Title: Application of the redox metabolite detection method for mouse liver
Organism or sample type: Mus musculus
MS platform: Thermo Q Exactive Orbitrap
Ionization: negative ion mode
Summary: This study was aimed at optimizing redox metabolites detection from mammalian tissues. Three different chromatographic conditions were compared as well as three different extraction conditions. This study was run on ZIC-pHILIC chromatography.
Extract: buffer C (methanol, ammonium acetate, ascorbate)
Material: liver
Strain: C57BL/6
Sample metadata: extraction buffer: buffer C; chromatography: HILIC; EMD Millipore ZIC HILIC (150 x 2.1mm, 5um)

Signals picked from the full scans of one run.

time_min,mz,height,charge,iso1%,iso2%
2.43,347.223,5.9e4,1,34,-
2.43,501.666,5.4e4,-,-,-
2.43,473.146,5.3e4,-,-,-
2.43,322.779,3.9e4,-,-,-
2.43,525.664,3.8e4,2,52,-
2.43,464.302,3.3e4,-,-,-
2.43,221.182,3.1e4,-,-,-
2.43,436.079,2.9e4,-,-,-
2.43,413.065,2.8e4,-,-,-
2.43,75.045,2.8e4,-,-,-
2.43,227.165,2.7e4,-,-,-
2.43,212.075,2.6e4,-,-,-
2.43,239.997,2.4e4,-,-,-
2.43,265.112,2.2e4,-,-,-
2.43,351.218,2.1e4,-,-,-
2.43,213.964,2.0e4,-,-,-
2.43,513.161,2.0e4,-,-,-
2.43,503.301,2.0e4,-,-,-
2.45,399.086,1.7e5,1,16,30
2.45,500.657,5.8e4,2,52,-
2.45,234.697,5.0e4,-,-,-
2.45,387.203,4.2e4,-,-,-
2.45,530.279,3.8e4,-,-,-
2.45,349.203,2.6e4,-,-,-
2.46,255.032,1.5e5,3,25,-
2.46,204.067,1.2e5,-,-,-
2.46,127.113,1.2e5,-,-,-
2.46,170.082,9.5e4,-,-,-
2.46,297.111,6.0e4,-,-,-
2.46,384.596,5.8e4,-,-,-
2.46,401.219,4.3e4,-,-,-
2.46,342.568,3.9e4,-,-,-
2.46,397.118,3.6e4,-,-,-
2.46,173.118,3.3e4,-,-,-
2.46,111.045,3.2e4,-,-,-
2.46,379.213,3.0e4,-,-,-
2.46,266.040,2.8e4,-,-,-
2.46,159.066,2.8e4,-,-,-
2.46,112.040,2.7e4,-,-,-
2.46,525.161,2.6e4,-,-,-
2.46,235.134,2.3e4,-,-,-
2.46,485.634,2.2e4,-,-,-
2.46,327.135,2.1e4,-,-,-
2.48,264.043,7.0e4,-,-,-
2.48,238.128,4.6e4,-,-,-
2.48,377.589,3.7e4,-,-,-
2.48,223.077,2.4e4,-,-,-
2.48,174.023,2.1e4,-,-,-
2.51,241.145,4.6e4,-,-,-
2.51,182.010,4.5e4,-,-,-
2.51,105.056,2.8e4,-,-,-
2.51,187.061,2.6e4,-,-,-
2.51,106.041,2.2e4,-,-,-
2.53,94.993,3.3e4,-,-,-
2.53,123.056,2.7e4,-,-,-
2.53,179.056,2.1e4,-,-,-
2.56,194.906,8.2e4,-,-,-
2.56,143.916,2.8e4,-,-,-
2.56,165.997,2.5e4,-,-,-
2.56,127.040,2.4e4,-,-,-
2.58,171.012,1.1e5,-,-,-
2.58,117.929,2.3e4,-,-,-
2.58,159.103,2.3e4,-,-,-
2.61,277.129,1.5e5,1,18,-
2.61,130.087,4.1e4,-,-,-
2.61,154.015,3.0e4,-,-,-
2.61,221.038,2.4e4,-,-,-
2.61,186.114,2.1e4,-,-,-
2.61,224.022,2.1e4,-,-,-
2.63,180.034,7.8e4,-,-,-
2.63,162.960,3.3e4,-,-,-
2.63,109.041,3.1e4,-,-,-
2.63,295.130,2.3e4,-,-,-
2.63,297.280,2.2e4,3,56,-
2.66,114.936,8.4e4,-,-,-
2.66,151.077,4.1e4,-,-,-
2.66,739.515,3.2e4,-,-,-
2.66,91.040,3.0e4,-,-,-
2.66,75.045,2.5e4,-,-,-
2.66,795.563,2.5e4,-,-,-
2.66,113.097,2.5e4,-,-,-
2.66,236.125,2.1e4,-,-,-
2.66,126.092,2.0e4,-,-,-
2.68,131.071,1.2e5,-,-,-
2.68,238.045,8.0e4,-,-,-
2.68,107.050,4.0e4,-,-,-
2.68,149.001,3.8e4,-,-,-
2.68,165.056,3.4e4,-,-,-
2.68,199.000,2.8e4,-,-,-
2.68,182.989,2.4e4,-,-,-
2.68,250.152,2.4e4,-,-,-
2.68,144.975,2.2e4,-,-,-
2.68,699.499,2.1e4,-,-,-
2.71,192.067,6.0e4,-,-,-
2.71,125.061,3.3e4,-,-,-
2.71,211.134,2.8e4,-,-,-
2.71,127.113,2.3e4,-,-,-
2.71,139.077,2.2e4,-,-,-
2.73,253.051,6.2e4,-,-,-
2.73,125.097,3.2e4,-,-,-
2.73,213.143,2.4e4,-,-,-
2.73,464.991,2.1e4,-,-,-
2.76,184.968,3.2e4,-,-,-
2.76,293.151,2.3e4,-,-,-
2.76,280.903,2.1e4,-,-,-
2.78,125.900,3.2e4,-,-,-
2.78,96.970,2.6e4,-,-,-
2.78,93.018,2.5e4,-,-,-
2.78,465.305,2.2e4,-,-,-
2.78,594.242,2.2e4,-,-,-
2.78,307.264,2.1e4,-,-,-
2.81,227.140,3.9e4,-,-,-
2.81,220.065,3.2e4,-,-,-
2.81,241.073,2.9e4,-,-,-
2.81,212.075,2.8e4,-,-,-
2.81,179.056,2.4e4,-,-,-
2.81,112.999,2.1e4,-,-,-
2.81,130.993,2.1e4,-,-,-
2.83,93.001,3.1e4,-,-,-
2.83,115.004,2.7e4,-,-,-
2.83,86.025,2.3e4,-,-,-
2.86,296.617,1.8e5,-,-,-
2.86,204.051,1.1e5,-,-,-
2.86,83.014,4.5e4,-,-,-
2.86,133.066,3.8e4,-,-,-
2.86,154.015,3.2e4,-,-,-
2.86,163.040,2.7e4,-,-,-
2.86,84.991,2.3e4,-,-,-
2.86,94.977,2.0e4,-,-,-
2.88,246.992,3.6e4,-,-,-
2.88,255.032,3.5e4,-,-,-
2.88,148.026,2.4e4,-,-,-
2.88,142.051,2.3e4,-,-,-
2.88,194.049,2.3e4,-,-,-
2.91,297.098,1.0e5,-,-,-
2.91,431.112,3.8e4,-,-,-
2.91,159.103,3.5e4,-,-,-
2.91,265.163,2.6e4,-,-,-
2.91,109.029,2.6e4,-,-,-
2.91,189.990,2.5e4,-,-,-
2.91,112.999,2.2e4,-,-,-
2.93,188.093,1.3e5,-,-,-
2.93,156.067,1.1e5,-,-,-
2.93,114.936,8.2e4,-,-,-
2.93,169.992,2.9e4,-,-,-
2.93,199.000,2.7e4,-,-,-
2.93,93.019,2.7e4,-,-,-
2.93,221.155,2.4e4,-,-,-
2.93,349.203,2.2e4,-,-,-
2.93,123.009,2.2e4,-,-,-
2.93,163.077,2.1e4,-,-,-
2.96,112.040,2.7e4,-,-,-
2.96,153.992,2.2e4,-,-,-
2.98,228.010,1.2e5,2,22,-
2.98,271.061,5.7e4,-,-,-
2.98,297.119,5.3e4,-,-,-
2.98,125.900,3.3e4,-,-,-
2.98,233.191,2.4e4,-,-,-
2.98,143.035,2.3e4,-,-,-
3.01,417.119,4.9e4,-,-,-
3.01,137.941,4.0e4,-,-,-
3.01,227.129,2.5e4,-,-,-
3.04,84.009,1.8e5,-,-,-
3.04,122.033,5.8e4,-,-,-
3.04,319.140,4.0e4,-,-,-
3.04,454.318,3.2e4,1,34,-
3.04,401.102,3.0e4,-,-,-
3.04,116.035,2.6e4,-,-,-
3.04,114.020,2.4e4,-,-,-
3.04,172.991,2.3e4,-,-,-
3.06,107.934,4.5e4,-,-,-
3.09,245.093,4.8e4,-,-,-
3.09,370.580,2.2e4,-,-,-
3.11,225.150,2.5e4,-,-,-
3.11,201.077,2.1e4,-,-,-
3.11,714.512,2.0e4,-,-,-
3.14,186.114,4.1e4,-,-,-
3.14,105.056,3.0e4,-,-,-
3.14,83.014,2.4e4,-,-,-
3.14,512.269,2.1e4,-,-,-
3.14,97.030,2.0e4,-,-,-
3.16,269.080,5.0e4,-,-,-
3.16,127.015,3.2e4,-,-,-
3.16,192.103,2.7e4,-,-,-
3.16,794.559,2.6e4,-,-,-
3.19,208.046,9.1e4,-,-,-
3.19,201.125,6.3e4,-,-,-
3.19,381.230,5.1e4,-,-,-
3.19,125.036,2.9e4,-,-,-
3.19,157.051,2.8e4,-,-,-
3.19,206.031,2.6e4,-,-,-
3.21,417.097,6.0e4,1,29,-
3.21,228.013,5.2e4,-,-,-
3.21,146.028,3.9e4,-,-,-
3.21,199.134,3.0e4,-,-,-
3.21,221.118,2.6e4,-,-,-
3.21,197.155,2.5e4,-,-,-
3.21,212.075,2.5e4,-,-,-
3.23,194.906,1.2e5,-,-,-
3.23,260.150,3.3e4,-,-,-
